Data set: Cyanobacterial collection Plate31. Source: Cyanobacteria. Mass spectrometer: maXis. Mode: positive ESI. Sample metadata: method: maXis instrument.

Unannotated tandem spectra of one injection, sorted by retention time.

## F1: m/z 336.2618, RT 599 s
peaks <- data.frame(mz = c(334.3026, 267.1885, 134.1304, 153.0020, 124.9844, 235.2055, 259.2374, 334.3778, 92.1217, 266.1937, 173.9515, 200.8579, 235.1139, 97.1258, 175.1453, 121.1002, 309.8922, 245.1707, 111.1164, 188.7975, 95.0210, 106.0564, 293.8662),
  intensity = c(9999, 5864, 4511, 3684, 3459, 3383, 3308, 3308, 3232, 3232, 3156, 3156, 3156, 3008, 3008, 2856, 2856, 2780, 2707, 2707, 2632, 2632, 2632))

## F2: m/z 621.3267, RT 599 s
peaks <- data.frame(mz = c(547.2681, 461.2304, 549.2794, 460.2210, 561.2828, 619.2996, 548.2731, 562.2972, 575.2625, 550.2873, 459.2206, 593.2583, 447.2093, 462.2354, 606.2786, 473.2249, 448.2211, 533.2910, 519.2393, 533.2560, 619.3736, 366.2390, 592.2659, 446.2172, 487.2514, 474.2298, 152.0705, 432.1905, 489.2616, 591.2598, 618.3875, 434.2272, 143.0824, 246.1067, 401.2937, 107.0900),
  intensity = c(9999, 4322, 3857, 3453, 3079, 3079, 2177, 2084, 2006, 1835, 1680, 1664, 1617, 1524, 1509, 1415, 1322, 1306, 1275, 1275, 1244, 1197, 1197, 1104, 1073, 1026, 964, 933, 933, 933, 917, 887, 871, 871, 871, 855))

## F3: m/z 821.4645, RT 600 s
peaks <- data.frame(mz = c(432.1985, 412.2242, 398.2091, 174.0960, 559.2780, 380.2492, 651.3115, 447.2095, 433.2054, 446.2247, 478.1825, 673.2747, 381.2594, 366.2391, 159.1256, 415.2432, 448.2144, 413.2316, 633.3151, 301.1462, 367.3195, 377.2109, 819.4728, 652.3209, 315.1772, 464.1675, 523.6048, 560.2809, 431.1732, 789.4797, 125.0913, 370.2241, 380.2020, 447.2371, 450.3210, 534.9127),
  intensity = c(9999, 7917, 7003, 4290, 4126, 3832, 3710, 3624, 3459, 3416, 3375, 3124, 2916, 2875, 2832, 2832, 2832, 2792, 2792, 2708, 2667, 2624, 2624, 2541, 2500, 2459, 2375, 2375, 2292, 2292, 2251, 2251, 2251, 2251, 2208, 2208))

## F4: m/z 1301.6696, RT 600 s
peaks <- data.frame(mz = c(651.3159, 652.3103, 673.3040, 633.3149, 653.3264, 634.3154, 674.2849, 642.4734, 557.8367, 181.1138, 559.2675, 450.3210, 305.1356, 653.4758, 637.4789, 360.2393, 375.2229, 642.4280, 584.5042, 642.3322, 644.2655, 638.4995, 645.6403, 713.4216, 176.1187, 637.3232, 875.2076, 972.4376, 669.4879, 845.3795, 944.5021, 415.1864, 627.2543, 633.6157, 672.8702, 812.4055),
  intensity = c(9999, 3503, 2915, 2202, 1349, 1271, 1240, 945, 853, 821, 806, 790, 775, 775, 760, 729, 729, 729, 713, 698, 698, 682, 682, 682, 666, 666, 666, 666, 651, 651, 651, 635, 635, 620, 620, 620))

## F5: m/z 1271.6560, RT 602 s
peaks <- data.frame(mz = c(621.3051, 651.3156, 622.3102, 652.3196, 643.2922, 633.3076, 644.2859, 656.5060, 652.4382, 634.3112, 653.3275, 624.3201, 657.5031, 623.3184, 673.2712, 430.9264, 559.3081, 652.4088, 659.2765, 620.2980, 653.2570, 365.2407, 657.4548, 559.2524, 645.2895, 654.3049, 561.3502, 1269.7695, 358.2116, 623.0958, 660.2579, 665.2815, 555.7155, 655.3573, 354.7096, 651.0845),
  intensity = c(9999, 7099, 4270, 3654, 2492, 2082, 1291, 927, 919, 897, 828, 821, 745, 691, 555, 547, 547, 547, 524, 517, 509, 471, 471, 464, 456, 456, 441, 418, 395, 395, 395, 380, 372, 372, 365, 357))

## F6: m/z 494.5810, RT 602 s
peaks <- data.frame(mz = c(492.5495, 492.5199, 95.0834, 249.0385, 170.0916, 491.3456, 242.2927, 430.1790, 109.0537, 413.2685, 407.1206, 432.3034, 337.8197, 414.2738, 117.0728, 491.8146, 242.8586, 439.3583, 208.0352, 270.2936, 294.1846, 417.3559, 418.2794, 194.1184, 100.0787, 151.0737, 226.9523, 285.0334, 381.2793, 427.2787, 273.7764, 169.0446, 270.3165, 343.6720, 393.3019, 409.3725),
  intensity = c(9999, 7765, 5531, 5531, 5425, 5425, 5319, 5319, 5212, 5106, 5000, 5000, 4893, 4893, 4787, 4574, 4468, 4468, 4361, 4361, 4361, 4361, 4361, 4255, 4149, 4149, 4149, 4149, 4149, 4149, 4042, 3936, 3936, 3936, 3936, 3936))

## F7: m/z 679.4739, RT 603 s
peaks <- data.frame(mz = c(341.2089, 361.2366, 677.3062, 675.4559, 381.2703, 362.2321, 376.2322, 149.0229, 345.2397, 675.5361, 167.0425, 181.1197, 538.4274, 615.3734, 139.0338, 504.7556, 522.3127, 572.1386, 192.0940, 249.1358, 340.2199, 392.2759, 403.2028, 203.1075, 223.1319, 437.3082, 166.0716, 266.1541, 275.0721, 635.3519, 185.1163, 339.3552, 409.1631, 326.1849, 367.1069, 312.9419),
  intensity = c(9999, 2989, 2177, 2104, 2012, 1826, 1550, 1366, 1328, 1328, 1144, 1052, 1052, 1033, 997, 941, 941, 941, 922, 922, 922, 922, 922, 905, 905, 905, 886, 886, 886, 886, 849, 849, 849, 830, 830, 812))

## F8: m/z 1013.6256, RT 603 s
peaks <- data.frame(mz = c(621.3091, 643.2899, 622.3142, 644.2911, 645.2830, 625.3734, 623.3199, 1010.6971, 1013.6255, 414.2655, 624.4257, 413.2756, 626.4083, 620.5004, 673.2927, 133.1003, 207.1463, 538.2012, 642.9091, 255.2133, 251.1378, 323.0492, 552.9838, 506.2412, 225.0834, 357.1992, 342.2493, 336.9167, 466.3120, 174.0887, 210.0235, 311.2402, 440.2223, 141.0711, 226.9414, 348.1879),
  intensity = c(9999, 8417, 4167, 3298, 1734, 1717, 1276, 1190, 1190, 1157, 1157, 1139, 1122, 1071, 1020, 986, 969, 952, 952, 936, 918, 901, 901, 867, 816, 816, 799, 782, 782, 765, 765, 765, 765, 748, 748, 748))

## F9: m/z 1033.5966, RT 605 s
peaks <- data.frame(mz = c(643.2913, 644.2914, 645.2939, 413.2696, 639.4814, 639.3890, 643.0518, 640.3711, 553.3500, 645.4406, 415.2736, 184.8891, 211.1117, 297.2141, 646.4402, 360.8125, 638.4857, 151.8112, 645.1479, 603.3497, 208.2051, 270.3171, 523.4925, 897.6749, 413.3049, 471.3074, 586.5007, 197.1475, 247.1331, 259.2107, 297.2552, 491.3302, 643.1931, 250.1332, 338.2266, 355.9035),
  intensity = c(9999, 4829, 1321, 788, 525, 440, 420, 414, 407, 407, 394, 368, 361, 361, 355, 342, 342, 335, 335, 328, 322, 322, 322, 322, 315, 315, 315, 309, 309, 309, 309, 309, 309, 302, 302, 302))

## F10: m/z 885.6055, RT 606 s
peaks <- data.frame(mz = c(495.3011, 413.2650, 494.5668, 496.3045, 495.5683, 497.3062, 414.2715, 591.2627, 496.5698, 301.1433, 498.3117, 610.2635, 495.1945),
  intensity = c(9999, 3564, 3093, 2578, 1222, 767, 736, 423, 349, 321, 232, 209, 204))

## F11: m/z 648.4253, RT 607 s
peaks <- data.frame(mz = c(559.2695, 587.2669, 560.2697, 633.3057, 561.2892, 588.2755, 398.2059, 646.4412, 353.2216, 549.2728, 459.2223, 579.3131, 413.2695, 478.2357, 503.2399, 514.2049, 500.2233, 414.2672, 515.2371, 189.1687, 634.3088, 199.1528, 499.2144, 352.2253, 374.2119, 645.4222, 338.3400, 549.2308, 580.3002, 444.2481, 646.2769, 137.1137, 458.2328, 464.2249, 153.0689, 184.8915),
  intensity = c(9999, 3617, 3185, 2802, 1655, 1579, 1401, 1401, 1274, 1070, 1044, 1044, 1032, 968, 968, 968, 955, 943, 930, 904, 904, 866, 853, 815, 802, 802, 790, 790, 777, 764, 739, 726, 726, 700, 688, 688))

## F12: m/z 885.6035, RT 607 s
peaks <- data.frame(mz = c(494.5632, 495.3013, 495.5702, 496.3000, 413.2630, 414.2649, 591.2497, 883.5518, 494.3605, 497.2966, 609.2697, 226.9514, 344.2585, 549.2460, 501.3671, 882.6533, 592.2664, 478.0833, 474.3743, 328.1989, 740.9591, 882.5425, 267.2557, 474.2703, 821.6455, 451.3867, 881.5573, 219.1392, 401.9246, 499.3504, 500.3605, 450.4485, 495.3652, 323.2063, 695.3428, 815.7062),
  intensity = c(9999, 6132, 3779, 3652, 2871, 2292, 1712, 1499, 1335, 1310, 1297, 970, 907, 881, 768, 768, 756, 743, 731, 668, 668, 668, 655, 655, 655, 642, 642, 630, 630, 630, 630, 617, 617, 604, 604, 604))

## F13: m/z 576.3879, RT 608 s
peaks <- data.frame(mz = c(361.2357, 387.2487, 503.2434, 362.2365, 574.3915, 388.2576, 504.2534, 573.3981, 216.1400, 421.2401, 507.2768, 551.2791, 323.2135, 128.9855, 552.2609, 119.0798, 531.4029, 108.0769, 140.9907, 220.0739, 415.2156, 403.2024, 479.2068, 185.1378, 313.1177, 363.2536, 536.2672, 377.1924, 160.1292, 185.0403, 212.1066, 303.1266, 324.2628, 401.8847, 149.0914, 196.0908),
  intensity = c(9999, 5741, 2526, 2466, 2145, 2049, 1263, 1128, 920, 883, 883, 871, 834, 724, 699, 687, 687, 674, 674, 662, 662, 650, 638, 625, 625, 625, 625, 613, 589, 589, 589, 589, 589, 589, 577, 577))

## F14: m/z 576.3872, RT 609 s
peaks <- data.frame(mz = c(361.2346, 387.2504, 503.2409, 362.2379, 216.1407, 388.2561, 573.4178, 535.2619, 217.1416, 536.2559, 536.2943, 363.2379, 476.2560, 516.3525, 206.9136, 361.3512, 574.4072, 573.2891, 505.2205, 143.0870, 452.2346, 504.2493, 149.1322, 391.2384, 492.2762, 507.1621, 551.2627, 300.1410, 223.1221, 195.1422, 218.1507, 211.1479, 454.2950, 508.1548, 77.9912, 231.9599),
  intensity = c(9999, 7089, 3391, 3005, 2942, 1466, 1428, 1242, 1155, 1155, 1068, 956, 956, 869, 845, 845, 845, 832, 795, 783, 758, 758, 745, 745, 745, 733, 733, 720, 696, 671, 671, 658, 658, 646, 634, 634))

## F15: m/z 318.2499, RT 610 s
peaks <- data.frame(mz = c(193.1180, 140.9099, 306.1687, 184.8855, 182.8965, 123.0760, 249.1129, 316.3368, 228.0482, 148.9864),
  intensity = c(9999, 9231, 9231, 9039, 8847, 7887, 7887, 7691, 7307, 6731))

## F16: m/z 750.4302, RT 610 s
peaks <- data.frame(mz = c(709.3789, 711.3809, 710.3804, 413.2656, 712.3758, 693.3486, 414.2718, 713.3877, 695.3411, 720.4102, 731.4584, 694.3669, 710.4928, 129.0644, 361.2377, 289.1735, 336.2355, 747.4418, 381.2529, 177.0918, 253.1119, 301.1428, 302.1532, 178.0705, 445.9053, 458.3593, 570.2957, 694.4384, 172.1268, 263.9660, 301.1868, 328.2376, 373.1667, 435.1326, 121.1015, 192.0822),
  intensity = c(9999, 4465, 3977, 2727, 2069, 612, 581, 472, 368, 327, 327, 316, 290, 275, 270, 265, 265, 265, 259, 254, 249, 249, 249, 244, 244, 244, 244, 244, 239, 239, 239, 239, 239, 239, 233, 233))

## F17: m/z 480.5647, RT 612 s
peaks <- data.frame(mz = c(413.2631, 477.3697, 209.1617, 130.1614, 257.3125, 155.0177, 307.6931, 395.7834, 277.1816, 478.4995, 439.8250, 254.2790, 415.2681, 123.1182, 256.2664, 440.3051, 378.2326, 382.2804, 151.1469, 155.8390, 348.2245, 362.1924, 367.7740, 375.2272, 382.3348, 439.3201, 445.7845, 478.2407, 247.1447, 295.1169, 242.2848, 374.9728, 194.1292, 253.1790, 385.1067, 235.1358),
  intensity = c(9999, 4837, 4185, 3790, 3790, 3334, 3334, 3334, 3269, 3202, 3138, 2875, 2875, 2810, 2810, 2810, 2746, 2746, 2679, 2679, 2679, 2679, 2614, 2614, 2614, 2614, 2614, 2614, 2483, 2483, 2418, 2418, 2353, 2353, 2353, 2288))

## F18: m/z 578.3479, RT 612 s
peaks <- data.frame(mz = c(361.2334, 405.2094, 407.2138, 576.3649, 576.6075, 179.1776, 247.1512, 305.3344, 463.3015, 532.3598, 547.4886, 121.0994, 535.3926, 298.3122, 109.1035, 143.0899, 327.1182, 418.1570, 197.0966, 223.1466, 319.1795, 442.8650, 335.9893, 466.4836, 341.1527, 278.1370, 278.1735, 434.2419, 207.1118, 394.2372, 504.2814, 575.4436, 145.0988, 421.2516, 498.3815, 59.0652),
  intensity = c(9999, 7021, 5102, 4367, 3876, 3143, 3021, 2898, 2654, 2654, 2654, 2612, 2408, 2368, 2286, 2205, 2205, 2205, 2163, 2163, 2163, 2163, 2123, 2081, 2041, 2001, 2001, 2001, 1959, 1877, 1877, 1877, 1837, 1837, 1837, 1795))

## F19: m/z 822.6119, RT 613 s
peaks <- data.frame(mz = c(432.3083, 413.2649, 414.2656, 433.3119, 154.0831, 820.4838, 432.3655, 819.5457, 415.2620, 148.0749, 436.3587, 822.6011, 126.0546, 301.1417, 380.2506, 429.2386, 434.3199, 366.2378, 819.5105, 819.6027, 455.3915, 233.1960, 394.0041, 437.3662, 176.0667, 431.3795, 104.9895, 155.0278, 303.1163, 189.0178, 246.0136, 336.2484, 820.5834, 170.1096, 393.3091, 483.3546),
  intensity = c(9999, 7616, 4069, 2092, 1632, 1402, 1199, 1199, 1186, 1097, 1046, 1046, 956, 944, 931, 893, 893, 816, 778, 765, 727, 714, 701, 701, 676, 676, 663, 663, 663, 651, 651, 638, 638, 612, 612, 612))

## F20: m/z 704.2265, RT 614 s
peaks <- data.frame(mz = c(701.4470, 702.4518, 226.9518, 700.4321, 413.2671, 158.9647, 318.2383, 430.9168, 702.5193, 128.0425, 701.5276, 463.3162, 430.1824, 498.9009, 637.4722, 145.0341, 363.3389, 144.0842, 468.3548, 162.0868, 173.0815, 181.0604, 612.5334, 602.3994, 616.3090, 257.0794, 128.0695, 668.9736, 173.0579, 212.1016, 428.9655, 208.0836, 629.9644, 669.6430, 247.1478, 271.1281),
  intensity = c(9999, 9147, 4968, 4675, 4249, 3301, 2942, 2746, 2582, 2451, 2418, 2254, 2222, 2190, 1960, 1928, 1863, 1830, 1830, 1797, 1797, 1797, 1797, 1765, 1765, 1732, 1699, 1699, 1666, 1666, 1666, 1634, 1634, 1634, 1602, 1602))

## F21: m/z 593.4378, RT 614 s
peaks <- data.frame(mz = c(591.3484, 591.3862, 590.4241, 284.2958, 549.3616, 291.1875, 572.3899, 590.4783, 298.1537, 574.4153, 434.3202, 338.1740, 255.0475, 488.3155, 184.8927, 340.1752, 309.2065, 176.1169, 262.0783, 415.2152, 513.3130, 189.0933, 189.1152, 402.3113, 319.3320, 327.1934, 167.0705, 279.1266, 295.1749, 157.1037, 195.1065, 215.1476, 271.1675, 452.3675, 475.1935, 567.2211),
  intensity = c(9999, 9811, 6682, 4182, 4182, 3748, 3028, 3028, 2933, 2740, 2693, 2547, 2500, 2500, 2453, 2453, 2356, 2308, 2308, 2308, 2308, 2259, 2259, 2259, 2211, 2211, 2163, 2163, 2163, 2116, 2116, 2116, 2116, 2116, 2116, 2116))

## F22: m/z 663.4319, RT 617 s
peaks <- data.frame(mz = c(660.3116, 659.3103, 341.2043, 661.4601, 661.4279, 661.3145, 209.1273, 347.2569, 412.2928, 413.2898, 497.2881, 604.3896, 339.1948, 603.3760, 355.2194, 573.3132, 523.3313, 580.3842, 129.0716, 165.1418, 132.0826, 366.2377, 475.3135, 123.0742, 226.9519, 649.4348, 659.4854, 380.2448, 491.3464, 382.2767, 286.1162, 306.1452, 434.2625, 572.3429, 165.1239, 257.2296),
  intensity = c(9999, 5263, 3071, 2309, 1957, 1722, 1625, 1506, 1487, 1448, 1428, 1409, 1369, 1369, 1272, 1252, 1194, 1174, 1135, 1135, 1116, 1116, 1116, 1096, 1096, 1096, 1096, 1076, 1076, 1056, 1037, 1037, 1037, 1017, 998, 998))

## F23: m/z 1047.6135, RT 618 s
peaks <- data.frame(mz = c(657.3086, 658.3107, 659.3074, 656.9213, 635.3036, 660.3240, 656.3895),
  intensity = c(9999, 4213, 1105, 243, 236, 219, 205))

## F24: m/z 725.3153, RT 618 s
peaks <- data.frame(mz = c(657.3083, 658.3049, 679.2916, 659.3190, 680.2963, 585.2859, 416.2216, 723.5018, 561.2314, 336.2523, 681.3007, 417.2111, 497.3174, 356.7982, 366.2356, 654.4482, 121.0649, 349.2187, 394.4760, 449.3615, 656.9250, 437.2932, 173.9082, 427.2092, 122.1051, 269.1833, 563.3677, 347.2600, 352.2265, 410.2322, 474.1814, 594.8745, 635.6102, 661.5086, 145.0254, 205.0686),
  intensity = c(9999, 4890, 2298, 1359, 923, 780, 713, 688, 654, 612, 604, 554, 520, 503, 503, 495, 461, 453, 453, 453, 453, 436, 419, 419, 411, 411, 403, 394, 386, 386, 386, 386, 386, 386, 377, 377))

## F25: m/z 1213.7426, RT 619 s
peaks <- data.frame(mz = c(579.3889, 580.3909, 657.3092, 581.3948, 635.3341, 658.3118, 636.3317, 680.2959, 675.3008, 679.2796, 579.1505, 659.3042, 287.1418),
  intensity = c(9999, 3405, 1582, 1137, 836, 630, 424, 333, 286, 246, 228, 224, 217))

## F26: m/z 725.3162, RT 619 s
peaks <- data.frame(mz = c(657.3085, 658.3062, 679.2861, 539.2397, 336.2501, 659.3074, 680.2943, 685.4306, 722.4848, 723.4736, 485.3481, 165.1011, 246.1293, 612.5496, 657.8413, 681.2860, 245.1593, 205.0765, 416.2274, 721.2114, 215.1393, 585.2728, 660.2979, 446.0412, 163.0311, 202.0811, 271.1287, 366.2305, 182.0960, 191.0418, 521.4672, 697.3394, 210.1419, 333.2047, 556.9363, 644.4545),
  intensity = c(9999, 5175, 3791, 1213, 1174, 1073, 943, 652, 652, 612, 602, 592, 562, 542, 542, 532, 521, 511, 501, 501, 491, 491, 491, 482, 471, 471, 461, 461, 451, 451, 451, 451, 441, 441, 441, 441))

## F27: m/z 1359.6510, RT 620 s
peaks <- data.frame(mz = c(657.3057, 725.2951, 679.2845, 658.3099, 636.3229, 635.3187, 726.2967, 1359.6306, 680.2885, 659.3291, 725.5233, 726.4373, 659.2993, 681.3283, 725.4118, 724.4903, 362.9308, 561.2893, 600.2679, 726.5231, 642.5713, 727.3143, 658.1833, 697.2792, 583.8999, 1291.6295, 1356.8082, 724.3146, 399.0574, 647.6160, 681.2822, 793.2839, 633.9833, 656.3093, 199.1530, 504.8005),
  intensity = c(9999, 2671, 2607, 2467, 1261, 1226, 1177, 785, 743, 694, 652, 652, 525, 525, 497, 490, 483, 470, 470, 449, 435, 420, 413, 406, 399, 399, 392, 378, 357, 350, 350, 350, 343, 343, 322, 322))

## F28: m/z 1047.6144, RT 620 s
peaks <- data.frame(mz = c(657.3046, 658.3066, 659.3041, 636.3134, 660.3216, 398.2455, 413.2677, 484.3620, 486.3642, 635.3051, 890.1758, 1045.5515, 274.1883),
  intensity = c(9999, 4836, 1023, 310, 291, 269, 265, 258, 258, 247, 243, 209, 205))

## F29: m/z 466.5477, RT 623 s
peaks <- data.frame(mz = c(463.3783, 464.3827, 417.3611, 447.3790, 151.1489, 367.2350, 172.1215, 383.2060, 446.3507, 446.3969, 458.4657, 228.9115, 229.9606, 108.0869, 448.7927, 172.0875, 173.1151, 184.1015, 220.0941, 464.2838, 245.0335, 269.0375, 288.0373, 440.5336, 246.9219, 397.2249, 463.7779, 135.0817, 398.7620, 404.7771, 279.1293, 306.7121, 445.3505, 464.1122, 151.0731, 191.0079),
  intensity = c(9999, 9699, 8209, 8056, 7761, 7609, 7461, 7014, 7014, 7014, 6866, 6566, 6566, 6418, 6418, 6266, 6266, 6266, 6266, 6266, 6118, 6118, 6118, 6118, 5971, 5971, 5971, 5818, 5818, 5818, 5671, 5671, 5671, 5671, 5523, 5523))

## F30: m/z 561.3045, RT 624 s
peaks <- data.frame(mz = c(533.2540, 534.2621, 474.2397, 445.2383, 559.3925, 475.2407, 535.2637, 532.2355, 473.2316, 447.2242, 477.2273, 460.2223, 462.2162, 446.2321, 536.3276, 476.2544, 516.2459, 517.2267, 344.2574, 166.0710, 459.2137, 482.3340, 507.2636, 461.2161, 489.2076, 506.2698, 432.2478, 546.2617, 475.3017, 518.2497, 505.2545, 506.2364, 435.2521, 536.2832, 375.7264, 222.2162),
  intensity = c(9999, 4477, 3554, 2184, 2163, 1814, 1532, 1293, 1217, 1207, 1173, 1043, 1011, 945, 945, 934, 924, 913, 902, 891, 880, 847, 847, 826, 826, 815, 804, 793, 783, 783, 761, 739, 706, 663, 652, 641))

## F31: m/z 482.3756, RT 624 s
peaks <- data.frame(mz = c(480.5494, 413.2563, 414.2671, 117.0682, 162.9465, 400.0422, 447.0674, 228.8724, 443.3788, 480.4782, 301.1296, 188.0215, 256.2498, 241.2686, 270.3289, 141.0422, 355.0345, 480.3936, 457.3457, 152.9453, 225.2766, 441.3026, 260.7809, 480.3430, 228.2706, 479.7107, 479.7543, 94.9143, 173.0209, 208.0561, 251.2061, 327.2719, 329.1648, 384.2626, 463.2766, 175.0293),
  intensity = c(9999, 1174, 685, 653, 620, 598, 598, 555, 544, 544, 533, 522, 522, 511, 511, 500, 500, 500, 489, 479, 479, 479, 468, 457, 446, 446, 446, 435, 435, 435, 435, 435, 435, 435, 435, 424))

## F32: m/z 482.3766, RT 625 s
peaks <- data.frame(mz = c(480.5469, 208.0592, 413.2613, 480.3770, 438.0594, 186.0805, 168.0645, 304.1759, 183.1923, 413.3664, 198.1476, 374.2625, 280.0140, 109.0635, 255.1324, 477.3459, 174.1770, 211.7854, 446.1692, 118.1212, 157.8798, 443.0596, 463.3529, 468.4176, 163.0479, 256.2971, 203.1402, 331.2401, 477.7590, 276.2799, 326.3215, 391.1944, 228.2672, 275.1629, 426.0997, 466.2836),
  intensity = c(9999, 2905, 1313, 1035, 912, 881, 866, 850, 835, 819, 788, 772, 757, 726, 726, 726, 695, 695, 695, 680, 680, 680, 680, 680, 665, 665, 633, 633, 633, 618, 618, 618, 603, 603, 603, 603))

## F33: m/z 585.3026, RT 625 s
peaks <- data.frame(mz = c(538.2273, 583.2651, 582.4329, 583.4176, 567.4133, 539.2529, 539.2216, 211.1487, 143.0844, 279.0690, 152.0725, 174.1323, 131.0807, 297.1808, 517.3636, 123.0736, 233.1735, 254.2049, 325.2151, 470.1939, 535.2656, 536.7032, 555.7875, 257.2092, 546.8992, 93.0695, 115.1295, 138.0000, 453.8954, 226.9461, 314.3147, 398.2603, 443.3319, 530.3730, 171.0836, 309.8075),
  intensity = c(9999, 9106, 8208, 5223, 5148, 4925, 4402, 4253, 3881, 3657, 3508, 3508, 3431, 3431, 3431, 3357, 3357, 3357, 3357, 3357, 3357, 3357, 3357, 3283, 3283, 3208, 3208, 3208, 3208, 3134, 3134, 3134, 3134, 3134, 3059, 3059))

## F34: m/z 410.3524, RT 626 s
peaks <- data.frame(mz = c(371.1573, 195.1224, 408.3882, 157.0207, 292.1418, 368.9833, 338.9160, 284.2964, 232.0989, 102.9637, 351.2005, 393.3584, 87.0807, 301.1410),
  intensity = c(9999, 3667, 3667, 3401, 3332, 3200, 3066, 3000, 2866, 2734, 2600, 2400, 2333, 2134))

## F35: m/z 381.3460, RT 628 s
peaks <- data.frame(mz = c(145.0507, 151.0781, 347.3258, 163.1093, 309.1501, 250.1507, 323.3237, 340.3620, 316.1812, 205.0143, 243.9352, 199.9648, 284.9519, 379.2195, 151.1417, 172.0538, 309.2971, 316.0645, 322.3474),
  intensity = c(9999, 9820, 8909, 8544, 8365, 7999, 7820, 7820, 7640, 7454, 7275, 7089, 7089, 7089, 6910, 6730, 6547, 6547, 6547))

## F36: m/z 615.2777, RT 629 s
peaks <- data.frame(mz = c(613.4432, 358.2206, 173.1336, 600.4426, 96.0813, 388.2345, 372.2371, 320.2462, 239.1810, 268.1408, 93.0314, 557.3853, 171.1257, 361.1792, 573.4133, 611.8973, 389.2336, 185.1238, 313.2700, 161.0746, 344.0879, 385.2299, 171.1048, 341.2144, 543.4294, 585.2740, 175.0664, 225.1752, 343.1938, 370.2178, 482.2339, 545.2728, 405.2782, 436.3709, 208.1236, 282.1268),
  intensity = c(9999, 4143, 3162, 3076, 3034, 2991, 2649, 2563, 2521, 2479, 2265, 2265, 2221, 2221, 2221, 2221, 2179, 2137, 2137, 2095, 2095, 2095, 2051, 2051, 2051, 2051, 2008, 2008, 2008, 2008, 2008, 2008, 1966, 1966, 1924, 1924))

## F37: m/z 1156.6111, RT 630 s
peaks <- data.frame(mz = c(563.2952, 564.2976, 615.2642, 657.2979, 585.2772, 635.3081, 565.3027, 501.3201, 599.4307, 586.2975, 226.9502, 445.9843, 755.5673, 636.3150, 638.3115, 485.6871, 141.0585, 559.5285, 455.3594, 563.4286, 158.9632, 593.3918, 616.2451, 141.0420, 339.9831, 220.1026, 139.0565, 416.2199, 566.2761, 333.2099, 468.2625, 562.7674, 836.4661, 535.2960, 659.3287, 805.4401),
  intensity = c(9999, 2012, 1881, 1505, 1433, 1404, 1389, 1216, 1114, 984, 955, 940, 912, 796, 796, 781, 767, 767, 752, 738, 709, 709, 709, 695, 695, 680, 666, 666, 666, 651, 651, 651, 651, 637, 637, 637))

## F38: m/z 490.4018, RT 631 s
peaks <- data.frame(mz = c(166.0808, 194.0759, 488.8328, 487.3740, 135.0792, 303.2812, 282.0693, 217.0925, 161.9899, 270.3085, 488.3217, 233.7970, 242.2776, 352.7974, 436.0083, 442.3437, 167.0893, 413.2591, 118.0910, 166.0322, 210.0702, 346.7392, 440.7800, 93.0657, 276.9288, 470.2113, 361.1955, 409.2334, 226.9492, 355.6905, 466.3568, 122.0534, 429.2196, 475.9643, 167.0593, 211.9767),
  intensity = c(9999, 5450, 5330, 4131, 3533, 3533, 3353, 3233, 3113, 3113, 3113, 2994, 2994, 2994, 2934, 2934, 2874, 2874, 2755, 2755, 2755, 2755, 2755, 2695, 2635, 2635, 2575, 2575, 2515, 2515, 2515, 2396, 2396, 2396, 2336, 2336))

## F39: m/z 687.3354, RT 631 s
peaks <- data.frame(mz = c(642.2767, 527.2068, 542.2214, 643.2837, 685.4355, 543.2333, 641.2566, 509.1942, 685.5522, 510.1958, 528.2061, 388.2274, 610.2553, 644.2950, 336.2475, 599.2620, 683.4692, 355.2590, 483.2167, 581.2515, 571.2504, 224.1098, 541.2120, 514.2320, 146.0733, 619.3022, 432.2228, 381.2791, 667.5182, 511.2017, 109.0968, 370.2088, 433.2267, 469.1973, 189.1117, 159.1151),
  intensity = c(9999, 9128, 7863, 4926, 4150, 3764, 3253, 3058, 3034, 2888, 2839, 2767, 2743, 2475, 2331, 2282, 2160, 2136, 2136, 2112, 2063, 1966, 1941, 1893, 1845, 1821, 1748, 1724, 1626, 1578, 1407, 1384, 1384, 1359, 1335, 1286))

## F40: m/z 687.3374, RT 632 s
peaks <- data.frame(mz = c(527.2043, 542.2288, 642.2793, 643.2859, 543.2346, 528.2090, 559.2697, 509.1934, 641.2758, 541.2192, 644.2848, 510.1994, 483.2131, 611.2639, 685.4380, 599.2629, 544.2330, 685.5551, 529.2084, 581.2451, 609.2480, 511.2135, 556.2437, 539.2388, 588.2704, 619.2912, 514.2260, 683.5237, 645.2972, 629.2739, 600.2635, 628.2778, 388.2276, 515.2512, 525.2265, 583.2503),
  intensity = c(9999, 9469, 7868, 7007, 4117, 3135, 2828, 2782, 2550, 2537, 2277, 2078, 1746, 1660, 1627, 1521, 1216, 1049, 990, 824, 797, 764, 677, 644, 631, 624, 618, 618, 598, 591, 571, 558, 545, 545, 545, 538))
